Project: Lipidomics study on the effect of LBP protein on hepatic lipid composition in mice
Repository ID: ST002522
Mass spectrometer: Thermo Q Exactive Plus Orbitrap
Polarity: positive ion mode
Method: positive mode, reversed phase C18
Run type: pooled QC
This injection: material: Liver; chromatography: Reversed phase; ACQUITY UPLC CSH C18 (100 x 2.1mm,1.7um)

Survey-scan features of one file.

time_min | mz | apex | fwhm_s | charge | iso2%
17.56 | 1183.0543 | 5.4e6 | 7 | 1 | 51
17.56 | 992.9027 | 4.1e6 | 5 | 1 | -
17.56 | 912.8517 | 2.2e6 | 6 | - | -
17.56 | 846.8231 | 1.6e6 | 7 | - | -
17.56 | 1209.0671 | 1.5e6 | 11 | 1 | -
17.56 | 1215.1179 | 1.5e6 | 7 | 1 | -
17.56 | 1135.9795 | 1.5e6 | 7 | 1 | 37
17.56 | 1241.1342 | 1.3e6 | 7 | - | -
17.56 | 820.8092 | 1.2e6 | 6 | - | -
17.56 | 1161.9964 | 1.0e6 | 7 | 1 | -
17.56 | 1279.1774 | 1.0e6 | 11 | 1 | -
17.56 | 885.8438 | 8.4e5 | 8 | - | -
17.58 | 968.9012 | 4.7e6 | 11 | 1 | -
17.58 | 886.8365 | 3.2e6 | 5 | - | -
17.58 | 965.8504 | 1.5e6 | 6 | - | -
17.58 | 1059.0026 | 1.3e6 | 8 | - | -
17.58 | 1056.9899 | 1.1e6 | 11 | 1 | -
17.60 | 1012.9251 | 1.0e7 | 8 | 1 | -
17.60 | 834.8258 | 5.5e6 | 10 | 1 | 18
17.60 | 1032.9883 | 4.5e6 | 6 | 1 | 39
17.60 | 1044.9891 | 3.6e6 | 6 | 1 | 27
17.60 | 1006.9725 | 3.3e6 | 5 | 1 | -
17.60 | 1018.9716 | 2.4e6 | 7 | - | -
17.60 | 1071.0038 | 2.2e6 | 9 | 1 | 22
17.60 | 1030.9738 | 2.0e6 | 8 | 1 | -
17.60 | 939.8296 | 9.7e5 | 5 | 1 | -
17.60 | 240.2201 | 9.5e5 | 5 | - | -
17.62 | 994.9150 | 2.8e6 | 8 | 1 | -
17.62 | 992.9545 | 2.6e6 | 7 | - | -
17.62 | 607.5663 | 2.2e6 | 5 | - | -
17.62 | 978.9400 | 1.6e6 | 6 | - | -
17.62 | 991.8641 | 1.1e6 | 7 | - | -
17.64 | 1097.0139 | 2.9e6 | 5 | 1 | -
17.64 | 914.8143 | 1.6e6 | 7 | - | -
17.64 | 853.8416 | 1.3e6 | 5 | - | -
17.64 | 1145.0408 | 1.0e6 | 7 | 1 | -
17.66 | 948.7996 | 1.0e7 | 6 | - | -
17.66 | 758.5685 | 8.0e6 | 5 | 1 | -
17.66 | 782.5681 | 6.9e6 | 5 | 1 | 25
17.66 | 806.5685 | 6.3e6 | 5 | 1 | 26
17.66 | 760.5825 | 3.8e6 | 5 | 1 | -
17.66 | 810.5990 | 3.5e6 | 5 | 1 | -
17.66 | 764.5224 | 3.5e6 | 5 | 1 | -
17.66 | 786.5990 | 3.5e6 | 5 | 1 | -
17.66 | 768.5522 | 3.0e6 | 6 | 1 | -
17.66 | 976.8300 | 1.6e6 | 7 | - | -
17.66 | 974.8136 | 1.4e6 | 13 | - | -
17.66 | 904.7464 | 1.4e6 | 7 | - | -
17.66 | 903.7373 | 1.4e6 | 6 | - | -
17.66 | 813.6848 | 1.2e6 | 9 | - | -
17.66 | 1089.0146 | 1.2e6 | 3 | - | -
17.66 | 966.8463 | 1.1e6 | 5 | - | -
17.66 | 1470.0200 | 1.1e6 | 47 | - | -
17.66 | 218.9440 | 1.0e6 | 14 | - | -
17.66 | 744.5532 | 8.3e5 | 8 | - | -
17.68 | 1127.0605 | 9.3e6 | 5 | 1 | 40
17.68 | 860.8419 | 3.4e6 | 6 | 1 | -
17.68 | 886.8584 | 1.2e6 | 6 | 1 | -
17.70 | 974.9080 | 8.3e6 | 6 | 1 | -
17.70 | 1064.9357 | 6.4e6 | 6 | 1 | 39
17.70 | 1038.9356 | 2.5e6 | 12 | 1 | -
17.70 | 808.8104 | 1.7e6 | 5 | - | -
17.70 | 645.6175 | 1.6e6 | 6 | - | -
17.70 | 646.6207 | 1.1e6 | 5 | - | -
17.70 | 1002.9847 | 1.0e6 | 5 | - | -
17.70 | 1026.9395 | 9.3e5 | 8 | 1 | -
17.72 | 944.9005 | 1.5e7 | 6 | 1 | 26
17.72 | 1090.9521 | 6.6e6 | 5 | 1 | -
17.72 | 619.6021 | 6.5e6 | 5 | 1 | 19
17.72 | 1159.0554 | 5.3e6 | 8 | 1 | 39
17.72 | 970.9171 | 4.8e6 | 8 | 1 | -
17.72 | 1133.0399 | 4.7e6 | 6 | 1 | 41
17.72 | 1000.9249 | 3.9e6 | 7 | 1 | -
17.72 | 1186.0736 | 2.6e6 | 8 | 1 | -
17.72 | 897.8215 | 1.5e6 | 4 | - | -
17.72 | 1211.0843 | 1.1e6 | 9 | 1 | -
17.72 | 901.8541 | 1.0e6 | 5 | - | -
17.74 | 593.5863 | 9.2e6 | 5 | 1 | -
17.74 | 565.5537 | 2.2e6 | 5 | - | -
17.74 | 875.8387 | 1.6e6 | 5 | 1 | -
17.74 | 1020.9333 | 9.0e5 | 5 | - | -
17.74 | 1480.2551 | 8.3e5 | 12 | - | -
17.76 | 848.8385 | 1.7e6 | 8 | - | -
17.76 | 874.8602 | 1.4e6 | 5 | - | -
17.79 | 1014.9406 | 7.9e6 | 7 | 1 | 46
17.79 | 1040.9561 | 3.2e6 | 7 | 1 | 42
17.79 | 996.9314 | 2.3e6 | 9 | 1 | -
17.79 | 1022.9449 | 9.5e5 | 7 | 1 | -
17.79 | 1347.2393 | 8.7e5 | 16 | - | -
17.79 | 1061.0172 | 8.2e5 | 6 | 1 | -
17.81 | 936.8908 | 7.0e6 | 7 | 1 | 21
17.81 | 862.8574 | 6.4e6 | 8 | 1 | 18
17.81 | 1091.0285 | 2.4e6 | 5 | 1 | -
17.81 | 1073.0203 | 1.6e6 | 5 | 1 | -
17.81 | 1053.9390 | 1.3e6 | 9 | - | -
17.81 | 1078.9537 | 1.0e6 | 4 | - | -
17.81 | 1059.0036 | 9.4e5 | 7 | 1 | -
17.83 | 1117.0448 | 1.2e6 | 5 | 1 | -
17.83 | 881.8717 | 9.8e5 | 5 | - | -
17.83 | 655.5450 | 9.8e5 | 10 | 1 | -
17.83 | 932.9002 | 8.8e5 | 6 | - | -
17.85 | 922.8577 | 2.1e6 | 4 | - | -
17.85 | 1193.1074 | 2.0e6 | 8 | 1 | -
17.85 | 888.8727 | 1.9e6 | 6 | 1 | -
17.87 | 791.6683 | 5.3e6 | 6 | 1 | -
17.87 | 953.8314 | 2.9e6 | 10 | - | -
17.87 | 1165.0764 | 2.4e6 | 5 | 1 | 43
17.87 | 1002.9394 | 2.2e6 | 8 | 1 | 30
17.87 | 1028.9565 | 1.7e6 | 5 | 1 | -
17.87 | 1054.9740 | 1.4e6 | 5 | 1 | -
17.87 | 1188.0869 | 8.9e5 | 14 | - | -
17.87 | 1162.0746 | 8.6e5 | 5 | - | -
17.89 | 946.9170 | 1.4e7 | 6 | 1 | -
17.89 | 1094.9806 | 1.4e7 | 6 | 1 | 27
17.89 | 1092.9667 | 1.2e7 | 6 | 1 | -
17.89 | 1137.0295 | 1.2e7 | 6 | 1 | 40
17.89 | 1071.9067 | 3.8e6 | 8 | 1 | 32
17.89 | 972.9322 | 3.6e6 | 8 | 1 | -
17.89 | 535.4289 | 3.1e6 | 5 | 1 | -
17.89 | 976.9234 | 2.6e6 | 5 | 1 | 22
17.89 | 266.7343 | 2.3e6 | 5 | 2 | -
17.89 | 266.9851 | 1.8e6 | 5 | - | -
17.89 | 1177.0612 | 1.6e6 | 9 | - | -
17.89 | 1075.9408 | 1.6e6 | 4 | 1 | -
17.89 | 836.8404 | 1.3e6 | 8 | 1 | -
17.89 | 1118.9853 | 1.2e6 | 6 | - | -
17.89 | 1320.0876 | 1.2e6 | 5 | 1 | -
17.89 | 1120.9988 | 1.0e6 | 6 | 1 | -
17.89 | 335.2727 | 9.1e5 | 8 | - | -
17.91 | 920.8998 | 1.6e7 | 5 | 1 | 20
17.91 | 647.6337 | 2.7e6 | 5 | 1 | -
17.91 | 1108.9984 | 1.3e6 | 10 | 1 | -
17.91 | 1281.0608 | 8.4e5 | 6 | - | -
17.94 | 894.8831 | 1.1e7 | 5 | 1 | -
17.94 | 621.6175 | 3.0e6 | 5 | 1 | -
17.96 | 1090.9517 | 4.4e6 | 5 | 1 | -
17.96 | 537.4448 | 3.4e6 | 17 | 1 | 11
17.96 | 285.2570 | 3.2e6 | 5 | - | -
17.96 | 1385.2502 | 9.9e5 | 5 | - | -
17.98 | 990.9403 | 6.1e6 | 5 | 1 | 31
17.98 | 1016.9568 | 4.5e6 | 6 | 1 | 28
17.98 | 1042.9720 | 4.0e6 | 6 | 1 | 27
17.98 | 1271.0861 | 1.3e6 | 5 | 1 | -
18.00 | 1080.9673 | 4.2e6 | 8 | 1 | -
18.00 | 890.8876 | 3.2e6 | 6 | 1 | 19
18.00 | 1145.0176 | 1.6e6 | 6 | 1 | -
18.00 | 1191.0962 | 1.2e6 | 8 | 1 | -
18.00 | 1093.0433 | 1.0e6 | 5 | - | -
18.00 | 1245.0702 | 1.0e6 | 5 | 1 | -
18.02 | 1171.0346 | 3.0e6 | 5 | 1 | -
18.04 | 1261.1698 | 5.5e6 | 4 | 1 | -
18.04 | 1084.0087 | 3.3e6 | 4 | - | -
18.04 | 1056.9890 | 2.8e6 | 7 | - | -
18.04 | 1121.0148 | 2.6e6 | 7 | 1 | -
18.04 | 1000.9626 | 1.1e6 | 4 | - | -
18.06 | 1064.9362 | 9.4e6 | 6 | 1 | -
18.06 | 1109.0192 | 4.9e6 | 5 | 1 | 34
18.06 | 974.9478 | 4.0e6 | 6 | 1 | -
18.06 | 1123.0159 | 3.4e6 | 5 | 1 | -
18.08 | 950.8134 | 1.5e7 | 5 | 1 | -
18.08 | 844.7380 | 1.4e7 | 5 | 1 | -
18.08 | 958.8774 | 1.3e7 | 5 | 1 | -
18.08 | 820.7374 | 1.2e7 | 5 | 1 | -
18.08 | 944.7696 | 1.2e7 | 5 | 1 | -
18.08 | 956.8618 | 1.1e7 | 5 | 1 | -
18.08 | 760.5824 | 1.0e7 | 5 | 1 | -
18.08 | 822.7532 | 9.9e6 | 5 | 1 | -
18.08 | 944.8607 | 9.4e6 | 5 | 1 | -
18.08 | 786.5991 | 9.1e6 | 5 | 1 | 28
18.08 | 868.7389 | 8.8e6 | 5 | 1 | -
18.08 | 810.5993 | 8.8e6 | 5 | 1 | -
18.08 | 269.2257 | 8.4e6 | 5 | 1 | -
18.08 | 768.5527 | 7.9e6 | 5 | 1 | -
18.08 | 1090.9513 | 7.3e6 | 5 | 1 | -
18.08 | 764.5219 | 7.1e6 | 5 | 1 | 24
18.08 | 818.7220 | 7.1e6 | 5 | 1 | -
18.08 | 636.5561 | 7.0e6 | 5 | 1 | -
18.08 | 946.8760 | 6.5e6 | 147 | 1 | -
18.08 | 1179.0750 | 6.4e6 | 6 | 1 | -
18.08 | 942.8467 | 6.1e6 | 5 | 1 | -
18.08 | 918.7543 | 5.9e6 | 5 | 1 | -
18.08 | 888.7993 | 5.6e6 | 5 | 1 | -
18.08 | 982.8775 | 5.6e6 | 5 | 1 | -
18.08 | 601.5190 | 5.6e6 | 5 | 1 | -
18.08 | 862.7847 | 5.4e6 | 14 | 1 | -
18.08 | 918.8468 | 4.9e6 | 10 | - | -
18.08 | 860.7700 | 4.8e6 | 5 | 1 | -
18.08 | 984.8937 | 4.7e6 | 5 | 1 | -
18.08 | 970.7831 | 4.4e6 | 7 | 1 | -
18.08 | 890.8147 | 4.3e6 | 41 | 1 | -
18.08 | 842.7225 | 4.1e6 | 6 | 1 | -
18.08 | 1149.0322 | 4.0e6 | 7 | 1 | -
18.08 | 663.4537 | 3.8e6 | 20 | - | -
18.08 | 1077.9562 | 3.8e6 | 5 | 1 | 38
18.08 | 916.8344 | 3.8e6 | 5 | - | -
18.08 | 886.7855 | 3.6e6 | 6 | 1 | -
18.08 | 948.9363 | 3.5e6 | 5 | - | -
18.08 | 834.5997 | 3.5e6 | 7 | 1 | -
18.08 | 892.7367 | 3.5e6 | 6 | 1 | -
18.08 | 792.5523 | 3.5e6 | 5 | 1 | -
